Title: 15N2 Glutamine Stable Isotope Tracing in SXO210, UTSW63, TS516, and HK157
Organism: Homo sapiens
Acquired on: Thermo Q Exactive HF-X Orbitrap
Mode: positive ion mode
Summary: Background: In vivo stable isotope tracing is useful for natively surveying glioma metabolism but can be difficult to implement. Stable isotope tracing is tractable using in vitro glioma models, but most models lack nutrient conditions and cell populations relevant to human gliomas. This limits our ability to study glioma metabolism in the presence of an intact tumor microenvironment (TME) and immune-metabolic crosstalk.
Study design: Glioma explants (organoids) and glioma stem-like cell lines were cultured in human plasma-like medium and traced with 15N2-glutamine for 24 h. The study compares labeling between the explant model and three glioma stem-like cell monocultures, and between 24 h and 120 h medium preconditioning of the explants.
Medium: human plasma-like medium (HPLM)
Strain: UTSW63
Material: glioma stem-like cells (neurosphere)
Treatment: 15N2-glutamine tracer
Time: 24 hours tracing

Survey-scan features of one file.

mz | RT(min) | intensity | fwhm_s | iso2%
224.847 | 1.08 | 5.4e5 | 6 | -
248.058 | 1.08 | 3.4e5 | 5 | -
679.435 | 1.10 | 9.2e5 | 14 | -
393.284 | 1.10 | 6.2e5 | 6 | -
837.529 | 1.12 | 2.3e6 | 14 | 12
83.060 | 1.12 | 1.6e6 | 7 | -
778.571 | 1.12 | 3.2e5 | 9 | -
158.153 | 1.13 | 1.7e6 | 7 | -
358.367 | 1.13 | 4.1e5 | 17 | -
356.351 | 1.15 | 3.8e5 | 15 | -
104.107 | 1.17 | 6.3e6 | 7 | -
86.096 | 1.17 | 4.5e6 | 5 | -
332.330 | 1.17 | 1.4e6 | 6 | -
171.148 | 1.17 | 1.2e6 | 56 | -
170.128 | 1.17 | 6.3e5 | 5 | -
118.122 | 1.17 | 5.3e5 | 5 | -
272.257 | 1.17 | 5.1e5 | 23 | -
428.372 | 1.21 | 8.3e5 | 22 | -
454.387 | 1.21 | 4.1e5 | 20 | -
109.101 | 1.25 | 3.2e5 | 10 | -
130.159 | 1.27 | 2.4e6 | 43 | -
426.356 | 1.27 | 1.1e6 | 23 | -
330.335 | 1.27 | 5.0e5 | 23 | -
122.096 | 1.31 | 7.3e5 | 12 | -
172.132 | 1.31 | 4.2e5 | 10 | -
432.279 | 1.34 | 3.2e5 | 17 | -
290.268 | 1.36 | 1.4e7 | 24 | -
304.299 | 1.36 | 6.5e6 | 5 | -
522.353 | 1.36 | 1.3e6 | 35 | -
326.377 | 1.36 | 1.0e6 | 25 | -
400.340 | 1.36 | 5.0e5 | 33 | -
360.361 | 1.36 | 4.0e5 | 30 | -
368.424 | 1.36 | 3.5e5 | 25 | -
388.252 | 1.38 | 4.4e5 | 16 | -
524.369 | 1.42 | 3.4e5 | 33 | -
84.081 | 1.44 | 5.8e5 | 8 | -
344.227 | 1.44 | 4.6e5 | 16 | -
75.055 | 1.46 | 2.7e6 | 16 | -
523.357 | 1.46 | 3.2e5 | 37 | -
141.113 | 1.50 | 1.5e6 | 21 | -
283.174 | 1.50 | 3.7e5 | 14 | -
298.346 | 1.52 | 1.0e6 | 31 | -
496.338 | 1.52 | 7.9e5 | 46 | -
300.200 | 1.52 | 3.9e5 | 14 | -
331.258 | 1.54 | 3.7e5 | 22 | -
332.330 | 1.56 | 1.9e6 | 44 | -
239.148 | 1.56 | 1.0e6 | 9 | -
256.174 | 1.56 | 3.0e5 | 12 | -
230.247 | 1.58 | 5.3e5 | 28 | -
114.091 | 1.59 | 1.5e7 | 6 | -
312.361 | 1.59 | 3.0e5 | 42 | -
114.091 | 1.63 | 1.5e7 | 6 | -
75.055 | 1.65 | 3.7e6 | 24 | -
195.122 | 1.65 | 2.3e6 | 8 | -
274.273 | 1.65 | 1.3e6 | 42 | -
270.314 | 1.65 | 5.6e5 | 45 | -
333.333 | 1.65 | 4.8e5 | 36 | -
494.322 | 1.65 | 3.4e5 | 38 | -
373.060 | 1.71 | 9.7e5 | 8 | -
357.086 | 1.71 | 7.1e5 | 9 | -
114.037 | 1.71 | 4.8e5 | 10 | -
138.091 | 1.71 | 3.6e5 | 12 | -
160.042 | 1.75 | 4.8e6 | 9 | 2
335.105 | 1.75 | 2.7e6 | 10 | 3
176.070 | 1.75 | 2.6e6 | 9 | -
88.075 | 1.83 | 1.7e6 | 69 | -
89.071 | 1.83 | 1.5e6 | 41 | -
480.306 | 1.84 | 3.8e5 | 38 | -
466.291 | 1.86 | 8.5e5 | 32 | -
122.081 | 1.86 | 4.1e5 | 68 | -
151.096 | 1.88 | 6.4e5 | 7 | -
168.122 | 1.88 | 3.2e5 | 7 | -
173.078 | 1.90 | 3.3e5 | 8 | -
226.179 | 1.92 | 2.5e6 | 8 | -
244.190 | 1.92 | 1.2e6 | 8 | -
266.172 | 1.92 | 4.5e5 | 10 | -
306.305 | 1.94 | 4.7e5 | 43 | -
91.054 | 1.96 | 4.1e5 | 7 | -
141.113 | 1.98 | 2.2e6 | 35 | -
212.094 | 2.00 | 4.2e6 | 58 | -
75.055 | 2.00 | 4.0e6 | 20 | -
284.330 | 2.00 | 5.4e5 | 38 | -
325.272 | 2.00 | 4.7e5 | 33 | -
304.299 | 2.02 | 3.8e7 | 44 | -
131.081 | 2.02 | 3.4e5 | 16 | -
89.071 | 2.04 | 3.4e6 | 7 | -
206.138 | 2.06 | 2.4e6 | 6 | -
275.195 | 2.08 | 5.5e5 | 7 | -
123.055 | 2.09 | 7.5e7 | 5 | -
80.049 | 2.11 | 7.9e5 | 6 | -
124.052 | 2.11 | 3.1e5 | 6 | -
123.055 | 2.13 | 9.9e7 | 5 | -
298.095 | 2.13 | 3.7e5 | 17 | -
123.055 | 2.19 | 4.4e7 | 6 | -
75.055 | 2.31 | 3.9e6 | 10 | -
88.076 | 2.33 | 1.7e6 | 13 | -
75.055 | 2.37 | 3.7e6 | 6 | -
75.055 | 2.44 | 3.7e6 | 13 | -
83.060 | 2.44 | 1.9e6 | 76 | -
123.055 | 2.46 | 3.4e6 | 7 | -
88.076 | 2.46 | 1.6e6 | 18 | -
393.172 | 2.50 | 2.8e6 | 79 | -
207.017 | 2.50 | 3.3e5 | 153 | -
141.113 | 2.52 | 2.0e6 | 7 | -
394.175 | 2.58 | 3.7e5 | 82 | -
75.055 | 2.62 | 3.3e6 | 5 | -
83.060 | 2.68 | 1.7e6 | 16 | -
141.113 | 2.70 | 2.1e6 | 11 | -
83.060 | 2.78 | 1.8e6 | 5 | -
88.076 | 2.80 | 1.5e6 | 9 | -
75.055 | 2.91 | 2.1e6 | 5 | -
88.112 | 2.91 | 4.9e5 | 101 | -
141.113 | 2.93 | 2.2e6 | 23 | -
134.081 | 2.93 | 3.6e5 | 14 | -
170.081 | 2.95 | 2.2e6 | 16 | -
88.076 | 2.95 | 1.5e6 | 13 | -
75.055 | 2.99 | 3.0e6 | 7 | -
88.076 | 3.11 | 1.7e6 | 5 | -
122.081 | 3.11 | 4.7e5 | 54 | -
75.055 | 3.13 | 3.2e6 | 11 | -
83.060 | 3.17 | 2.0e6 | 8 | -
88.076 | 3.17 | 1.6e6 | 14 | -
130.159 | 3.19 | 1.9e6 | 8 | -
141.113 | 3.20 | 2.3e6 | 16 | -
83.060 | 3.22 | 2.0e6 | 14 | -
118.086 | 3.22 | 1.2e6 | 93 | -
171.112 | 3.24 | 3.9e5 | 155 | -
130.159 | 3.26 | 2.0e6 | 28 | -
112.112 | 3.26 | 8.1e5 | 102 | -
88.112 | 3.26 | 5.9e5 | 21 | -
212.095 | 3.28 | 4.3e6 | 181 | -
198.079 | 3.30 | 2.9e5 | 18 | -
170.128 | 3.32 | 3.9e5 | 23 | -
75.055 | 3.36 | 3.4e6 | 9 | -
89.071 | 3.36 | 1.5e6 | 6 | -
75.055 | 3.40 | 3.1e6 | 5 | -
134.081 | 3.42 | 3.9e5 | 14 | -
141.113 | 3.44 | 2.3e6 | 11 | -
88.076 | 3.44 | 1.6e6 | 6 | -
231.062 | 3.44 | 6.0e5 | 210 | -
170.128 | 3.44 | 3.3e5 | 23 | -
114.091 | 3.48 | 1.1e6 | 81 | -
171.148 | 3.48 | 6.4e5 | 41 | -
75.055 | 3.54 | 3.4e6 | 6 | -
75.055 | 3.60 | 3.2e6 | 6 | -
89.071 | 3.60 | 2.0e6 | 22 | -
141.113 | 3.63 | 2.6e6 | 9 | -
88.112 | 3.63 | 6.3e5 | 42 | -
171.149 | 3.63 | 5.8e5 | 8 | -
75.055 | 3.65 | 3.4e6 | 12 | -
83.060 | 3.65 | 2.0e6 | 26 | -
141.113 | 3.73 | 2.2e6 | 12 | -
130.159 | 3.73 | 1.9e6 | 14 | -
75.055 | 3.75 | 3.0e6 | 6 | -
89.071 | 3.75 | 1.9e6 | 18 | -
153.063 | 3.81 | 3.8e5 | 21 | -
75.055 | 3.85 | 2.7e6 | 6 | -
118.122 | 3.91 | 1.4e6 | 6 | -
75.055 | 3.99 | 2.7e6 | 11 | -
118.122 | 4.03 | 5.0e6 | 9 | -
75.055 | 4.03 | 2.7e6 | 5 | -
89.071 | 4.03 | 1.8e6 | 5 | -
153.063 | 4.03 | 4.2e5 | 8 | -
75.055 | 4.05 | 2.8e6 | 4 | -
83.060 | 4.07 | 1.7e6 | 32 | -
170.128 | 4.07 | 4.2e5 | 21 | -
75.055 | 4.10 | 2.7e6 | 5 | -
89.071 | 4.10 | 1.8e6 | 18 | -
86.096 | 4.10 | 8.6e5 | 14 | -
118.122 | 4.12 | 5.2e6 | 11 | -
75.055 | 4.14 | 2.7e6 | 5 | -
101.071 | 4.14 | 5.6e5 | 8 | -
153.063 | 4.14 | 3.9e5 | 31 | -
88.076 | 4.16 | 1.1e6 | 12 | -
89.071 | 4.20 | 1.6e6 | 5 | -
230.247 | 4.20 | 7.8e5 | 35 | -
75.055 | 4.32 | 2.5e6 | 16 | -
88.076 | 4.32 | 8.1e5 | 15 | -
118.086 | 4.36 | 1.7e6 | 60 | -
89.071 | 4.38 | 1.4e6 | 12 | -
171.112 | 4.40 | 5.0e5 | 27 | -
136.062 | 4.44 | 1.3e6 | 9 | -
268.103 | 4.46 | 1.7e6 | 9 | -
134.117 | 4.46 | 1.6e6 | 9 | -
75.055 | 4.50 | 1.9e6 | 6 | -
114.066 | 4.52 | 9.1e5 | 4 | -
75.055 | 4.54 | 2.0e6 | 14 | -
83.060 | 4.54 | 1.4e6 | 11 | -
171.149 | 4.54 | 5.9e5 | 58 | -
171.112 | 4.54 | 5.0e5 | 15 | -
232.153 | 4.56 | 9.2e5 | 8 | -
148.042 | 4.57 | 4.5e6 | 8 | 2
210.109 | 4.57 | 7.0e5 | 8 | -
170.117 | 4.57 | 4.4e5 | 8 | -
114.066 | 4.63 | 3.5e7 | 8 | -
136.048 | 4.63 | 9.5e5 | 8 | -
152.022 | 4.63 | 7.2e5 | 8 | 5
227.124 | 4.63 | 5.1e5 | 7 | -
130.159 | 4.69 | 2.4e6 | 38 | -
83.060 | 4.71 | 1.4e6 | 11 | -
114.091 | 4.73 | 5.4e5 | 167 | -
222.115 | 4.75 | 1.0e7 | 9 | 2
102.128 | 4.75 | 1.8e6 | 8 | -
244.097 | 4.75 | 1.4e6 | 9 | 3
260.071 | 4.75 | 1.4e6 | 8 | 5
89.071 | 4.75 | 1.2e6 | 11 | -
130.159 | 4.77 | 6.5e6 | 7 | -
118.086 | 4.81 | 2.2e6 | 6 | -
269.017 | 4.81 | 2.9e5 | 65 | 10
171.112 | 4.83 | 4.7e5 | 42 | -
160.901 | 4.83 | 4.5e5 | 18 | -
83.060 | 4.85 | 1.3e6 | 8 | -
153.063 | 4.87 | 3.1e5 | 56 | -
88.075 | 4.89 | 6.3e5 | 27 | -
250.050 | 4.91 | 6.6e5 | 169 | -
130.159 | 4.95 | 1.4e7 | 18 | -
160.901 | 4.95 | 5.6e5 | 7 | -
78.956 | 4.95 | 3.6e5 | 12 | -
146.027 | 4.97 | 1.7e6 | 6 | 2
137.045 | 4.97 | 8.9e5 | 7 | -
102.128 | 5.00 | 2.2e6 | 6 | -
83.060 | 5.00 | 1.1e6 | 7 | -
75.055 | 5.00 | 1.0e6 | 6 | -
118.086 | 5.04 | 2.5e6 | 6 | -
102.128 | 5.04 | 2.1e6 | 11 | -
102.128 | 5.10 | 2.2e6 | 4 | -
118.086 | 5.10 | 2.1e6 | 5 | -
234.076 | 5.12 | 6.4e5 | 141 | -
210.133 | 5.12 | 3.6e5 | 31 | -
144.927 | 5.14 | 1.5e6 | 14 | -
102.128 | 5.16 | 2.3e6 | 12 | -
75.055 | 5.16 | 9.3e5 | 4 | -
130.159 | 5.18 | 2.6e6 | 11 | -
89.071 | 5.20 | 1.1e6 | 6 | -
171.149 | 5.22 | 7.0e5 | 43 | -
83.060 | 5.24 | 1.4e6 | 20 | -
160.901 | 5.28 | 9.9e5 | 20 | -
198.159 | 5.28 | 5.5e5 | 26 | -
118.122 | 5.30 | 1.2e6 | 13 | -
112.050 | 5.30 | 8.0e5 | 8 | -
118.086 | 5.32 | 2.6e6 | 19 | -
144.927 | 5.40 | 2.2e6 | 15 | -
157.133 | 5.44 | 2.3e6 | 12 | -
160.901 | 5.44 | 1.4e6 | 22 | -
184.144 | 5.44 | 4.5e5 | 14 | -
94.929 | 5.44 | 3.4e5 | 156 | -
88.112 | 5.46 | 2.7e6 | 6 | -
158.153 | 5.46 | 3.8e5 | 19 | -
111.091 | 5.47 | 6.4e5 | 13 | -
120.081 | 5.49 | 4.9e6 | 9 | -
75.055 | 5.49 | 6.5e5 | 11 | -
88.112 | 5.51 | 2.6e6 | 6 | -
166.086 | 5.53 | 7.7e6 | 9 | -
118.086 | 5.53 | 4.9e6 | 9 | -
181.028 | 5.53 | 6.2e5 | 12 | -
103.054 | 5.53 | 4.3e5 | 7 | -
210.049 | 5.55 | 3.1e5 | 7 | -
132.102 | 5.59 | 2.6e6 | 3 | -
204.123 | 5.63 | 2.9e7 | 8 | -
119.089 | 5.63 | 2.3e6 | 5 | -
176.139 | 5.63 | 9.2e5 | 3 | -
85.028 | 5.63 | 5.6e5 | 8 | -
171.131 | 5.63 | 4.1e5 | 25 | -
140.001 | 5.63 | 3.0e5 | 15 | -
118.086 | 5.65 | 5.7e7 | 5 | -
132.102 | 5.65 | 1.0e7 | 5 | -
156.042 | 5.67 | 3.8e6 | 7 | 5
86.096 | 5.67 | 3.0e6 | 7 | -
140.068 | 5.67 | 9.4e5 | 7 | -
181.028 | 5.67 | 8.3e5 | 9 | -
118.086 | 5.69 | 6.0e7 | 8 | -
170.128 | 5.69 | 1.1e7 | 21 | -
74.096 | 5.71 | 2.1e6 | 8 | -
220.117 | 5.73 | 2.2e6 | 7 | -
111.091 | 5.73 | 1.2e6 | 22 | -
242.099 | 5.73 | 6.5e5 | 7 | -
88.075 | 5.77 | 4.6e5 | 7 | -
102.127 | 5.77 | 4.1e5 | 22 | -
74.096 | 5.79 | 2.8e6 | 5 | -
104.992 | 5.79 | 1.4e6 | 27 | -
140.001 | 5.81 | 3.9e5 | 7 | -
74.096 | 5.82 | 2.3e6 | 9 | -
128.953 | 5.82 | 1.7e6 | 48 | -
171.148 | 5.82 | 5.7e5 | 73 | -
78.955 | 5.82 | 5.4e5 | 47 | -
75.055 | 5.84 | 3.6e5 | 8 | -
86.096 | 5.86 | 1.9e6 | 5 | -
104.992 | 5.86 | 1.4e6 | 9 | -
132.102 | 5.88 | 3.5e6 | 8 | -
86.096 | 5.92 | 1.9e6 | 7 | -
83.060 | 5.92 | 1.1e6 | 18 | -
140.001 | 5.92 | 4.6e5 | 5 | -
107.967 | 5.94 | 8.3e5 | 9 | -
123.940 | 5.94 | 4.3e5 | 9 | -
139.914 | 5.94 | 4.0e5 | 9 | -
75.055 | 5.96 | 3.6e5 | 12 | -
89.071 | 5.98 | 7.8e5 | 47 | -
118.122 | 6.12 | 3.1e6 | 5 | -
188.070 | 6.12 | 2.0e6 | 9 | 1
205.097 | 6.12 | 1.6e6 | 9 | -
144.927 | 6.16 | 2.5e6 | 7 | -
150.058 | 6.18 | 9.0e5 | 7 | -
140.001 | 6.18 | 6.8e5 | 15 | -
118.122 | 6.23 | 1.1e7 | 7 | -
78.956 | 6.23 | 4.5e5 | 11 | -
144.927 | 6.25 | 3.1e6 | 8 | -
100.112 | 6.27 | 3.3e5 | 13 | -
118.122 | 6.29 | 1.0e7 | 8 | -
128.953 | 6.29 | 2.1e6 | 20 | -
129.102 | 6.29 | 3.5e5 | 8 | -
144.927 | 6.31 | 3.2e6 | 14 | -
104.992 | 6.31 | 1.6e6 | 29 | -
160.901 | 6.35 | 1.7e6 | 47 | -
118.086 | 6.39 | 2.1e6 | 6 | -
116.070 | 6.41 | 2.9e6 | 4 | -
118.086 | 6.49 | 7.3e6 | 5 | -
116.070 | 6.51 | 5.3e7 | 7 | -
72.081 | 6.51 | 1.3e6 | 8 | -
250.050 | 6.51 | 8.9e5 | 8 | 4
160.034 | 6.51 | 7.5e5 | 7 | -
89.071 | 6.51 | 7.4e5 | 14 | -
194.117 | 6.51 | 3.1e5 | 48 | -
118.086 | 6.53 | 8.3e6 | 5 | -
198.087 | 6.53 | 4.9e5 | 8 | -
89.071 | 6.61 | 8.0e5 | 11 | -
75.055 | 6.61 | 3.6e5 | 57 | -
277.061 | 6.66 | 1.9e6 | 7 | 6
283.069 | 6.66 | 1.3e6 | 8 | 3
297.158 | 6.66 | 5.9e5 | 6 | -
239.105 | 6.68 | 1.5e7 | 8 | 2
261.087 | 6.68 | 3.9e6 | 8 | 3
299.042 | 6.68 | 1.1e6 | 8 | 6
181.028 | 6.72 | 2.6e6 | 63 | -
104.992 | 6.72 | 1.6e6 | 14 | -
86.096 | 6.72 | 3.6e5 | 64 | -
165.051 | 6.74 | 4.2e6 | 69 | 8
88.112 | 6.74 | 4.1e5 | 9 | -
140.001 | 6.76 | 9.9e5 | 15 | -
199.038 | 6.76 | 3.1e5 | 77 | -
83.060 | 6.78 | 1.1e6 | 21 | -
183.061 | 6.78 | 9.0e5 | 20 | 11
166.051 | 6.78 | 2.9e5 | 56 | -
144.927 | 6.80 | 2.9e6 | 18 | -
160.901 | 6.80 | 1.6e6 | 19 | -
162.112 | 6.82 | 3.9e7 | 8 | -
146.117 | 6.86 | 7.7e5 | 7 | -
139.050 | 6.88 | 4.4e5 | 6 | -
182.081 | 6.90 | 2.7e6 | 8 | -
136.075 | 6.90 | 4.5e5 | 8 | -
74.096 | 6.90 | 3.5e5 | 12 | -
165.054 | 6.90 | 3.4e5 | 9 | -
83.060 | 6.94 | 8.6e5 | 6 | -
104.070 | 6.98 | 3.1e5 | 14 | -
122.081 | 7.00 | 2.0e6 | 9 | -
176.091 | 7.01 | 1.8e6 | 5 | -
89.071 | 7.05 | 9.1e5 | 12 | -
104.070 | 7.09 | 1.0e6 | 8 | -
89.071 | 7.11 | 9.4e5 | 18 | -
100.112 | 7.11 | 7.9e5 | 4 | -
118.086 | 7.13 | 2.2e6 | 30 | -
122.081 | 7.15 | 2.6e6 | 15 | -
100.112 | 7.17 | 9.5e6 | 8 | -
83.060 | 7.17 | 1.1e6 | 18 | -
165.050 | 7.17 | 7.0e5 | 16 | -
198.088 | 7.19 | 7.0e7 | 7 | -
220.070 | 7.19 | 3.5e6 | 7 | -
236.044 | 7.19 | 1.9e6 | 6 | 6
242.052 | 7.19 | 8.4e5 | 7 | -
250.050 | 7.19 | 8.2e5 | 9 | 7
258.026 | 7.19 | 6.5e5 | 8 | 6
113.107 | 7.19 | 4.4e5 | 12 | -
280.007 | 7.19 | 3.0e5 | 8 | -
395.169 | 7.19 | 3.0e5 | 6 | -
257.136 | 7.21 | 2.0e6 | 6 | -
256.141 | 7.21 | 1.8e6 | 6 | 5
171.148 | 7.23 | 4.8e5 | 18 | -
112.895 | 7.25 | 4.1e5 | 14 | -
80.948 | 7.27 | 4.3e5 | 6 | -
89.071 | 7.31 | 9.8e5 | 6 | -
96.921 | 7.33 | 5.7e5 | 15 | -
80.948 | 7.33 | 4.7e5 | 10 | -
112.895 | 7.35 | 5.4e5 | 6 | -
171.148 | 7.35 | 5.4e5 | 83 | -
74.096 | 7.35 | 5.2e5 | 46 | -
132.076 | 7.40 | 1.2e8 | 3 | -
154.058 | 7.40 | 5.6e5 | 3 | -
132.067 | 7.44 | 9.9e5 | 6 | -
258.109 | 7.46 | 2.9e7 | 8 | 1
132.073 | 7.46 | 5.0e6 | 7 | -
280.091 | 7.46 | 4.2e6 | 9 | -
132.072 | 7.46 | 1.9e6 | 6 | -
132.080 | 7.46 | 1.9e6 | 9 | -
104.106 | 7.46 | 1.0e6 | 8 | -
338.049 | 7.46 | 3.2e5 | 9 | -
296.064 | 7.48 | 2.5e6 | 8 | -
133.073 | 7.48 | 2.4e6 | 9 | -
192.014 | 7.48 | 9.7e5 | 9 | -
190.129 | 7.48 | 8.4e5 | 7 | -
224.844 | 7.48 | 6.7e5 | 8 | -
433.141 | 7.48 | 6.0e5 | 6 | -
